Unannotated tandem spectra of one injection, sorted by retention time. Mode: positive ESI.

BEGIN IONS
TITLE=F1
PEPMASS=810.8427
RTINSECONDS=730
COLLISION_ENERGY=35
90.096 2
510.460 2
511.463 2
525.479 1
536.475 3
537.480 4
538.492 2
539.495 3
549.487 1
550.491 2
551.495 4
564.505 2
565.509 2
810.842 100
END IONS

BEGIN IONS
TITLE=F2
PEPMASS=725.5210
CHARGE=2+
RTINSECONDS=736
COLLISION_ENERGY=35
133.086 53
143.922 6
173.454 16
173.463 100
177.113 16
210.885 7
212.194 7
221.138 7
244.236 7
341.341 13
708.738 11
789.848 10
853.972 9
862.087 11
END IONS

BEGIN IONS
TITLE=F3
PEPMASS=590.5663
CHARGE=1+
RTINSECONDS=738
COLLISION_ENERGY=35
133.086 1
586.552 1
590.566 100
END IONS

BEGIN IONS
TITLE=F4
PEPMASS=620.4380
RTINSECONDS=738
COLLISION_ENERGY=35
87.044 25
89.059 84
112.011 27
121.064 42
131.071 27
133.086 70
227.200 39
228.182 23
233.189 34
277.217 49
579.095 27
603.410 84
620.440 100
END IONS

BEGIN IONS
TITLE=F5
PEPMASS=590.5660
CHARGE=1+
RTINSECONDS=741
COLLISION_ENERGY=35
111.132 1
163.793 1
167.202 1
316.129 1
372.677 1
406.130 1
447.792 1
590.566 100
END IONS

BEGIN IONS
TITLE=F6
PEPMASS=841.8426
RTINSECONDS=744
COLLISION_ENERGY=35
105.901 62
120.087 52
128.085 62
187.091 98
211.157 80
227.202 82
307.681 82
310.296 83
454.657 93
457.528 94
524.904 100
710.742 97
END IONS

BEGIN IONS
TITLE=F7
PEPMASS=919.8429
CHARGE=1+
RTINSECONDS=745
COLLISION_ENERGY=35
105.087 48
115.123 93
122.059 52
149.984 70
151.891 91
226.885 91
234.940 99
475.938 90
561.397 96
630.127 100
669.462 79
710.278 95
END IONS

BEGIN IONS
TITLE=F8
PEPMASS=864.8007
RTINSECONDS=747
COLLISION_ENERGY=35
92.072 20
94.115 23
118.921 27
133.086 100
153.902 29
177.112 43
263.993 34
295.963 40
355.062 38
453.218 37
733.212 41
END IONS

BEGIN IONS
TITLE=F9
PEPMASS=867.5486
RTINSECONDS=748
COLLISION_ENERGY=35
90.115 39
121.848 76
172.099 75
172.915 85
173.921 88
221.763 93
227.971 81
278.875 90
337.367 92
407.938 100
423.298 93
END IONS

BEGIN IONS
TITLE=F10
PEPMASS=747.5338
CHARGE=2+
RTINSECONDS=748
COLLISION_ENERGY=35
133.086 40
173.461 100
177.112 15
221.139 10
221.640 8
259.420 7
398.895 6
404.729 7
419.879 6
574.917 7
713.178 7
731.541 13
960.992 7
1367.303 8
END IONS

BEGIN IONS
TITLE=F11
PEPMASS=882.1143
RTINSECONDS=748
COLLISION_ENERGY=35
95.085 34
97.970 56
97.974 100
181.860 28
462.874 30
551.254 39
576.511 58
577.509 50
598.489 76
599.494 93
602.523 33
624.504 44
625.509 83
726.134 30
END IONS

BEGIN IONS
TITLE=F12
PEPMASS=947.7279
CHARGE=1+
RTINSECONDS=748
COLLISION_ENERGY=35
97.888 1
99.131 1
173.223 2
469.301 2
601.519 3
623.501 2
879.741 100
END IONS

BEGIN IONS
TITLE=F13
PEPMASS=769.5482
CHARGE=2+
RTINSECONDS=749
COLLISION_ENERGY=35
133.086 77
165.091 47
166.094 10
173.459 100
177.112 47
199.125 10
221.139 30
229.651 9
265.164 14
341.342 19
385.369 14
761.534 16
769.548 32
873.547 10
END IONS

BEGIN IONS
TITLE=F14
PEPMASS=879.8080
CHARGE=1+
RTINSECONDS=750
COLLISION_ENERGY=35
95.085 44
133.086 51
177.112 26
575.504 81
577.518 57
597.485 100
599.502 54
601.520 48
623.501 88
END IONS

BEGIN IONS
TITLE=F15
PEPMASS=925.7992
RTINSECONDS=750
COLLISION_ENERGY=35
106.920 9
119.086 14
146.825 13
177.038 16
241.231 17
260.813 14
287.890 17
331.676 15
390.050 19
577.518 60
578.523 100
652.541 32
659.924 16
786.033 15
END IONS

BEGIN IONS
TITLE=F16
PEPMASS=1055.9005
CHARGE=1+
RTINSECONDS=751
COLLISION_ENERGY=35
271.096 41
319.133 35
337.144 19
347.128 15
365.139 38
375.196 41
393.207 18
403.191 15
421.202 100
431.259 18
477.264 70
533.326 54
757.613 17
785.608 92
END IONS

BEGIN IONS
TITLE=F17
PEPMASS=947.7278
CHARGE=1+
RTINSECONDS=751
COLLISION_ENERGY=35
147.850 3
201.219 4
205.834 4
233.932 4
300.159 4
321.293 4
340.679 4
379.819 4
435.812 5
546.553 5
568.683 4
644.551 5
708.716 4
879.740 100
END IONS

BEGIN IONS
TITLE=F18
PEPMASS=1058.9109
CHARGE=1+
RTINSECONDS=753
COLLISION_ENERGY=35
271.097 35
272.100 35
319.133 32
366.143 28
421.202 50
422.205 91
423.208 66
477.263 27
478.268 66
479.271 62
534.330 55
535.333 49
787.615 100
788.618 96
END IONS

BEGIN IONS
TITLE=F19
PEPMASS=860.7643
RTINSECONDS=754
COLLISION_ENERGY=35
105.099 23
133.086 100
144.013 18
175.018 21
177.112 64
209.062 22
324.985 23
460.425 26
508.004 29
575.506 27
614.008 26
664.562 25
827.161 25
843.645 45
END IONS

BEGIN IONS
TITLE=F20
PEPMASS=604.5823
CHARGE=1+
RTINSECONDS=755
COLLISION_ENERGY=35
144.851 1
173.463 7
604.583 100
END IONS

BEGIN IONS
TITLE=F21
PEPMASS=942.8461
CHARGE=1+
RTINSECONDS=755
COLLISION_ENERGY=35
106.885 52
204.001 71
206.205 61
229.117 69
351.758 77
359.042 81
366.206 85
598.379 81
604.805 86
612.505 100
749.709 77
793.128 73
803.136 71
942.853 80
END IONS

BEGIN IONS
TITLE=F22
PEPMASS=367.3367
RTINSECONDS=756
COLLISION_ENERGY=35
81.070 41
111.089 20
117.091 24
133.101 45
145.101 70
159.116 36
306.877 24
362.224 26
367.337 100
END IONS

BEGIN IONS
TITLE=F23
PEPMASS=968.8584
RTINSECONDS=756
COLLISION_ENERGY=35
110.985 58
122.960 60
148.878 70
187.955 74
440.492 88
523.555 93
622.997 100
END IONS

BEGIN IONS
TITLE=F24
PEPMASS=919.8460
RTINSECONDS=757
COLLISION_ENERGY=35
115.956 48
128.993 51
145.052 60
176.869 64
530.575 92
833.810 99
904.109 100
919.853 99
END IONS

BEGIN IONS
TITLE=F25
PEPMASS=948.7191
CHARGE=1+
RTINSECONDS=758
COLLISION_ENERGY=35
108.851 31
123.929 30
133.086 100
162.187 30
176.785 31
177.112 37
178.115 29
228.998 34
262.154 35
352.960 37
357.965 36
429.127 47
822.607 38
856.027 46
END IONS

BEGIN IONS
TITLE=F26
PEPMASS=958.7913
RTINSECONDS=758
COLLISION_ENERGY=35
115.064 9
158.113 11
163.944 15
199.091 13
211.179 14
239.052 12
381.999 17
491.355 18
493.175 16
716.290 16
851.951 18
892.205 17
946.048 17
958.793 100
END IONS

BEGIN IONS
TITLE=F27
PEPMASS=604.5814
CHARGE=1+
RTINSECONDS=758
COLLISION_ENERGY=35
162.189 1
176.823 1
177.129 1
207.102 1
336.892 1
438.197 1
519.410 1
604.582 100
END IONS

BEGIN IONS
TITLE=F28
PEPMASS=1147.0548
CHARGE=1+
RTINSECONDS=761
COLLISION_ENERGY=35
117.108 52
135.117 56
265.253 100
283.263 86
388.801 61
431.151 74
477.900 61
552.244 60
571.770 70
602.142 77
660.169 66
697.320 71
722.756 69
966.224 65
END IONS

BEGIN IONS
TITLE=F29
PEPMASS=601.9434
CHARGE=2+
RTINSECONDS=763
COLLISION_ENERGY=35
117.091 10
133.086 53
173.458 100
173.468 21
177.112 37
221.138 10
229.651 8
243.653 8
313.309 9
417.261 16
636.391 10
664.239 8
785.488 9
1089.188 7
END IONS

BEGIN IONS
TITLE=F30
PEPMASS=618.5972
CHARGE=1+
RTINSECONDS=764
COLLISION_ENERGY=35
77.957 1
90.062 1
116.126 1
135.147 1
173.134 1
305.812 1
566.929 1
618.597 100
END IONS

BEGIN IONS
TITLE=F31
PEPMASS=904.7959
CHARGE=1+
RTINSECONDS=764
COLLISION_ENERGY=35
133.086 8
161.096 100
175.112 4
177.112 3
203.107 48
217.159 25
235.169 4
259.170 9
473.399 4
529.462 37
545.457 6
850.844 6
868.855 4
887.665 3
END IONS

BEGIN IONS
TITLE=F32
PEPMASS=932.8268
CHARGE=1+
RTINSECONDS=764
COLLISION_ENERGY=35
143.843 19
161.096 87
201.788 29
203.107 30
217.159 28
248.254 25
349.414 28
435.744 28
545.457 43
546.460 100
547.469 28
727.458 29
776.898 30
870.854 34
END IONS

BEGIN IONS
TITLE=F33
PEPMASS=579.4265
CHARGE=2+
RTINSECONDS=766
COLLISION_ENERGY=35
110.418 6
121.478 6
128.142 6
133.086 20
146.006 8
147.352 8
173.461 100
177.112 11
194.078 8
202.194 8
222.335 10
434.265 10
482.294 10
633.326 10
END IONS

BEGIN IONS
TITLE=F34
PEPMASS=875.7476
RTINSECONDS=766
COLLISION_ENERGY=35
95.085 4
109.101 3
165.091 100
205.122 6
429.373 50
447.384 4
575.503 11
576.507 20
577.520 7
578.522 16
601.518 4
602.522 16
603.532 3
604.538 6
END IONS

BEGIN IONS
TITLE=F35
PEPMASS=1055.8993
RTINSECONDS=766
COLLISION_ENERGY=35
305.862 21
319.134 41
365.140 28
375.194 37
416.341 22
421.201 56
468.551 22
477.264 27
533.325 31
682.433 27
769.422 27
785.607 44
1028.123 22
1055.890 100
END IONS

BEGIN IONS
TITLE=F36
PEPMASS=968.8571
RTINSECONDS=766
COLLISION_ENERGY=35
177.191 85
304.358 94
318.064 98
324.786 84
346.784 99
369.348 82
538.521 92
554.356 93
597.664 84
627.083 92
644.839 100
672.765 91
734.954 83
915.064 100
END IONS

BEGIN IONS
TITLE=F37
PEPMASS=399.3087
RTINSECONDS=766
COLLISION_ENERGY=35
69.934 13
71.085 17
72.879 18
99.889 14
101.060 16
111.044 18
183.965 14
296.295 29
337.058 14
358.990 15
399.309 100
END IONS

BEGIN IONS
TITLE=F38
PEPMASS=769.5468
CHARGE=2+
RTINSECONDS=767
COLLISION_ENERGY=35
133.086 100
173.457 87
173.467 38
177.112 42
221.138 33
547.658 12
761.534 12
769.540 15
960.597 11
1004.617 13
1180.720 10
1212.868 14
1256.898 10
1293.768 10
END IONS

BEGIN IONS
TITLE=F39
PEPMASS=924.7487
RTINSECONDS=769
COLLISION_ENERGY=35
104.021 7
116.124 9
133.086 24
136.071 8
143.834 10
425.490 12
460.251 13
924.750 100
END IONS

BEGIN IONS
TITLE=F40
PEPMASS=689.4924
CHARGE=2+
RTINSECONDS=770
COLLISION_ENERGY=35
133.086 100
147.349 41
147.359 74
147.368 31
147.378 29
173.456 76
173.465 100
177.112 62
267.098 26
378.227 26
676.809 31
962.605 29
1098.796 32
1308.946 33
END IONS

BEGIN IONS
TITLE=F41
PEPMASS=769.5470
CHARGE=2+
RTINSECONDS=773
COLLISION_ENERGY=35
133.086 92
173.459 100
173.468 18
177.112 41
199.125 14
221.138 34
265.164 10
341.342 14
761.033 10
761.536 14
769.545 25
1004.616 11
1048.642 9
1213.881 12
END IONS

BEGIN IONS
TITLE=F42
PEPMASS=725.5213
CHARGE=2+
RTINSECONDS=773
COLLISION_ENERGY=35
133.086 100
147.357 61
147.367 39
147.377 24
173.457 96
173.466 50
177.112 46
221.138 32
342.346 26
488.796 23
557.335 22
727.025 26
911.687 24
1206.196 22
END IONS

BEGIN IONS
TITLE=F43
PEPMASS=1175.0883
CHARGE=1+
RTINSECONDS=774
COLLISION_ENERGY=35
135.117 28
172.011 27
265.252 100
283.263 98
340.269 32
357.228 28
444.076 28
529.500 29
539.995 28
547.511 44
689.202 30
805.843 29
855.594 33
1062.637 34
END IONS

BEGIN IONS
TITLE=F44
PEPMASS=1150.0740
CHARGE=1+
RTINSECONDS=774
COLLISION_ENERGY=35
247.242 16
248.246 11
265.253 100
266.256 45
283.263 85
284.266 29
450.269 11
529.496 12
530.501 28
547.508 14
548.510 21
881.759 12
923.570 14
1150.081 34
END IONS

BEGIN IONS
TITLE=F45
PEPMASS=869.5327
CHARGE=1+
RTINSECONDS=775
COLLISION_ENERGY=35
96.088 51
111.849 72
140.049 71
251.047 79
375.927 84
450.243 85
451.121 93
477.164 91
610.325 98
658.245 96
671.530 100
796.304 89
END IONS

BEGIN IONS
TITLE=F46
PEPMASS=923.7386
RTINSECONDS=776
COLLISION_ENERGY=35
133.086 16
137.042 4
155.167 4
168.935 5
208.091 5
219.938 5
329.138 5
369.421 5
413.915 5
513.565 6
573.776 5
855.739 50
899.135 5
923.745 100
END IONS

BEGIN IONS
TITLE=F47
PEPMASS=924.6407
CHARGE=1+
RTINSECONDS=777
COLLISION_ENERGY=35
109.911 8
123.900 10
133.086 40
177.112 21
180.048 12
193.801 12
253.951 16
256.984 14
258.720 12
465.860 14
787.944 19
856.743 100
END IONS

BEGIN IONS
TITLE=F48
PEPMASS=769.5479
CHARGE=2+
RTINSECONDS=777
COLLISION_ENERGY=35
131.070 11
133.086 100
173.463 87
177.112 57
199.125 11
221.138 27
309.191 11
341.342 17
353.218 12
385.370 11
761.533 12
769.544 29
960.592 11
1004.615 12
END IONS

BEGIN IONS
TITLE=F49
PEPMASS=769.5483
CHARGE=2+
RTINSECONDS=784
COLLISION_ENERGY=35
133.086 71
173.459 100
177.112 38
221.138 20
341.342 16
353.217 8
761.035 11
761.536 11
769.545 23
1257.910 10
1300.911 9
1339.769 10
1475.920 8
1507.338 9
END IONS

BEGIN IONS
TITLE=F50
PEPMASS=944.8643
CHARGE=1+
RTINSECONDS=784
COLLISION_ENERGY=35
122.077 36
135.848 40
270.271 50
321.281 55
436.243 55
890.404 55
944.871 100
END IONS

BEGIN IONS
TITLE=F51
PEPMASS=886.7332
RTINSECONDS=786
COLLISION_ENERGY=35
95.887 30
115.946 36
149.938 48
157.073 53
173.922 53
238.106 63
366.671 59
390.225 58
429.043 62
454.408 75
472.799 64
649.551 68
886.733 100
END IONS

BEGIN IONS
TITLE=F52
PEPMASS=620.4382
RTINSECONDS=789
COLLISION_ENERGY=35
89.060 38
116.088 13
121.065 15
133.086 36
147.080 16
227.201 33
233.191 20
252.108 13
277.215 21
318.794 16
511.877 16
517.320 16
603.411 43
620.441 100
END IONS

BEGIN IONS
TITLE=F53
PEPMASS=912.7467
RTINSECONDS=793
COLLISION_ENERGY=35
106.977 39
123.929 59
124.097 43
161.996 50
286.209 62
358.358 64
795.834 73
912.756 100
END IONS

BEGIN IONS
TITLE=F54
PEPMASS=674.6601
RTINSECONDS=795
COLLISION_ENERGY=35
89.059 5
116.131 2
119.929 2
121.045 2
133.086 4
312.725 2
330.008 2
674.660 100
END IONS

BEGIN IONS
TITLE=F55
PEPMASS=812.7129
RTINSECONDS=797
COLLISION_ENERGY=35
175.039 3
201.055 8
215.106 5
217.049 17
255.101 11
257.117 28
273.112 100
334.029 3
372.673 3
374.995 3
469.334 4
505.190 3
525.395 52
543.406 13
END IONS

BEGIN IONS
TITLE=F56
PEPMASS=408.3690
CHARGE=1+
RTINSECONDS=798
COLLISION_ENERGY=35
74.971 42
80.110 40
80.948 51
89.060 61
133.086 56
142.926 47
195.123 91
196.126 100
206.246 37
398.962 47
END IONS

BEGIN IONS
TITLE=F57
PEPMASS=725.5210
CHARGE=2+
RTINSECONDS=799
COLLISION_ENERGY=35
133.086 39
173.457 100
173.467 40
177.113 12
196.650 8
221.139 11
291.373 9
331.326 9
342.345 8
407.120 9
501.962 9
680.180 10
708.739 18
1010.469 12
END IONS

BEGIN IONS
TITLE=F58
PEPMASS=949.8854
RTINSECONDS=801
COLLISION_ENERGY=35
133.086 100
177.112 35
220.796 32
278.069 33
377.320 32
383.333 49
398.841 37
405.148 32
405.296 35
409.491 37
562.284 39
635.822 40
932.696 85
946.434 37
END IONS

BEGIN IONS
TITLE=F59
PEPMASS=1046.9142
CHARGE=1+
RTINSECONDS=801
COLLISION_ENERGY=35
103.862 26
115.981 28
173.060 32
186.058 100
293.966 35
703.472 42
865.644 40
907.972 39
911.796 81
END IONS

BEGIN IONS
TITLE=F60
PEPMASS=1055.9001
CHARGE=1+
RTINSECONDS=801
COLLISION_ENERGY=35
271.096 52
319.133 46
337.144 21
349.217 22
365.139 48
375.196 57
421.202 100
431.259 37
449.268 28
477.265 84
533.327 72
757.612 44
785.608 96
1038.003 24
END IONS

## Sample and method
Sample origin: Homo sapiens
Mass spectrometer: Obitrap ID-X Tribrid
Material: tibial bone
Time: 834 days post-mortem
Method: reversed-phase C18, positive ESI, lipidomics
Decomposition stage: Skeletonised
Clinical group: deceased body donor
Project: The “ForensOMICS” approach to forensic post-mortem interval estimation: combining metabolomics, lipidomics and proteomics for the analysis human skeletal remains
